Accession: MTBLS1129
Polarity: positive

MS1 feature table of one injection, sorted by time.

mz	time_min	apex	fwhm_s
487.578	1.89	2.9e3	3
254.161	1.90	3.9e3	2
487.041	1.90	3.8e3	3
355.532	1.90	3.0e3	3
654.095	1.90	1.3e4	2
263.071	1.90	8.7e3	4
188.068	1.90	7.5e3	3
279.092	1.90	6.4e3	2
310.176	1.90	6.3e3	7
346.525	1.90	4.3e3	2
245.061	1.90	4.0e3	3
391.097	1.90	3.1e3	2
149.061	1.91	2.3e4	3
369.112	1.91	1.7e4	2
102.048	1.91	1.6e4	2
91.055	1.91	1.2e4	2
267.029	1.91	1.1e4	3
119.073	1.91	1.1e4	3
131.050	1.91	9.9e3	1
333.991	1.91	7.9e3	3
93.070	1.91	7.9e3	2
302.001	1.91	7.2e3	3
204.033	1.91	6.2e3	2
572.133	1.91	4.4e3	2
453.064	1.91	4.2e3	2
117.058	1.91	4.1e3	2
247.128	1.91	3.8e3	2
272.021	1.91	3.5e3	3
77.039	1.91	6.7e3	2
210.050	1.91	4.1e3	3
550.118	1.92	1.1e4	2
294.538	1.92	7.3e3	2
458.572	1.92	5.0e3	2
544.827	1.92	3.9e3	2
447.594	1.92	3.7e3	1
491.586	1.92	3.7e3	3
589.138	1.92	1.4e4	2
363.554	1.92	6.0e3	2
476.038	1.92	5.8e3	2
447.058	1.92	4.5e3	3
314.183	1.92	3.0e3	2
306.053	1.93	1.4e4	2
573.143	1.93	1.1e4	2
462.101	1.93	8.6e3	2
314.048	1.93	7.1e3	3
287.076	1.93	3.6e3	1
438.087	1.93	3.0e3	2
239.969	1.93	2.8e3	3
480.073	1.93	2.7e3	3
173.166	1.93	8.1e3	2
447.053	1.93	4.1e3	3
315.055	1.93	3.7e3	2
329.205	1.93	3.5e3	2
617.201	1.94	1.3e4	1
440.091	1.94	7.1e3	3
459.064	1.94	3.9e3	2
468.067	1.94	3.2e3	4
549.281	1.94	3.2e3	2
472.284	1.94	2.9e3	2
440.966	1.94	4.0e3	2
587.617	1.94	3.1e3	2
593.300	1.95	5.3e3	2
285.169	1.95	3.8e3	2
459.601	1.95	3.7e3	1
240.102	1.96	1.6e4	2
262.083	1.96	5.1e3	2
398.177	1.96	3.4e3	2
447.549	1.96	2.9e3	3
250.093	1.97	1.4e4	2
346.966	1.97	7.2e3	2
347.214	1.97	6.0e3	2
295.164	1.97	4.1e3	2
342.166	1.97	4.1e3	2
574.127	1.97	2.1e4	2
263.596	1.97	1.2e4	2
315.548	1.97	5.5e3	2
462.281	1.97	3.0e3	2
612.079	1.97	2.8e3	4
306.543	1.98	9.1e3	2
305.086	1.98	8.7e3	2
590.124	1.98	5.6e3	2
218.977	1.98	3.9e3	9
239.969	1.98	3.7e3	2
509.221	1.98	1.5e4	2
408.222	1.98	9.5e3	2
328.695	1.98	7.0e3	2
523.225	1.98	7.0e3	2
498.229	1.98	5.6e3	2
265.080	1.98	5.5e3	2
282.119	1.98	4.1e3	2
430.206	1.98	3.6e3	2
487.237	1.99	1.1e4	2
534.216	1.99	7.5e3	2
520.210	1.99	5.4e3	2
337.810	1.99	4.4e3	2
506.211	1.99	3.4e3	2
430.737	2.00	3.4e3	2
601.765	2.01	3.6e3	2
612.756	2.01	3.5e3	2
586.318	2.01	2.8e3	2
381.701	2.01	9.1e3	2
88.954	2.02	2.1e4	1
198.942	2.02	1.4e4	1
407.214	2.02	1.4e4	2
318.879	2.02	1.0e4	3
273.958	2.02	9.8e3	2
231.911	2.02	9.0e3	3
188.919	2.02	8.6e3	2
88.023	2.02	8.5e3	1
77.039	2.02	7.9e3	1
488.891	2.02	5.3e3	1
101.951	2.02	4.3e3	58
199.190	2.02	3.3e3	10
343.198	2.02	3.1e3	2
315.678	2.04	1.3e4	2
427.224	2.04	8.1e3	2
430.231	2.04	3.9e3	2
334.653	2.04	3.1e3	2
472.241	2.05	1.4e4	2
279.092	2.05	5.6e3	3
247.128	2.05	3.3e3	2
129.980	2.06	3.4e3	25
255.010	2.06	2.8e3	7
495.261	2.07	2.9e3	2
236.999	2.07	3.4e3	11
468.744	2.07	3.0e3	2
218.977	2.08	4.1e3	19
360.200	2.08	3.8e3	2
417.715	2.08	2.7e3	2
427.140	2.09	5.1e3	2
318.165	2.09	2.9e3	2
172.072	2.10	5.3e3	2
387.668	2.10	3.0e3	2
239.969	2.10	4.5e3	4
195.123	2.11	1.3e4	2
258.064	2.11	8.0e3	1
242.100	2.11	6.0e3	2
239.085	2.11	4.1e3	2
201.130	2.11	3.1e3	2
150.051	2.11	3.0e3	2
129.537	2.11	2.7e3	2
233.077	2.11	1.0e4	2
217.372	2.11	6.3e3	1
117.038	2.11	4.9e3	2
138.543	2.11	2.9e3	2
424.719	2.11	2.8e3	2
202.014	2.13	4.4e3	91
252.074	2.14	9.0e3	2
231.910	2.14	4.1e3	3
424.195	2.15	1.1e4	2
300.690	2.15	4.9e3	2
409.172	2.15	4.5e3	2
247.128	2.15	1.2e4	2
450.263	2.15	5.9e3	2
201.126	2.15	3.1e3	2
461.250	2.15	2.9e3	2
279.092	2.16	5.3e3	2
70.013	2.16	4.5e3	89
431.534	2.17	7.3e3	2
263.158	2.17	3.0e3	3
257.979	2.17	5.5e3	23
635.801	2.17	3.6e3	2
118.123	2.18	5.9e3	22
406.232	2.18	5.9e3	2
218.151	2.18	5.8e3	82
408.885	2.19	9.1e3	3
207.111	2.20	2.1e4	2
201.044	2.20	1.7e4	2
98.536	2.20	7.3e3	2
89.532	2.20	5.7e3	1
107.542	2.20	3.8e3	2
218.034	2.20	3.6e3	2
482.705	2.21	3.1e3	2
334.160	2.22	7.2e3	2
432.704	2.22	3.2e3	2
449.244	2.22	3.2e3	2
417.244	2.22	2.0e4	2
297.670	2.22	1.0e4	2
272.936	2.22	5.8e3	18
446.261	2.22	4.8e3	2
593.329	2.22	3.5e3	2
403.561	2.22	3.4e3	2
236.073	2.23	5.6e3	19
517.259	2.23	5.4e3	2
231.907	2.23	4.2e3	5
218.974	2.23	3.8e3	3
373.200	2.23	2.8e3	3
279.096	2.23	5.5e3	2
394.718	2.23	5.2e3	2
384.184	2.23	5.2e3	2
302.197	2.24	1.9e4	2
472.757	2.24	4.1e3	2
485.359	2.24	5.3e3	2
236.999	2.25	3.5e3	3
185.022	2.26	1.1e4	5
226.040	2.26	9.8e3	3
244.050	2.26	4.5e3	2
169.046	2.26	3.9e3	114
210.061	2.26	3.7e3	3
449.733	2.27	2.9e3	3
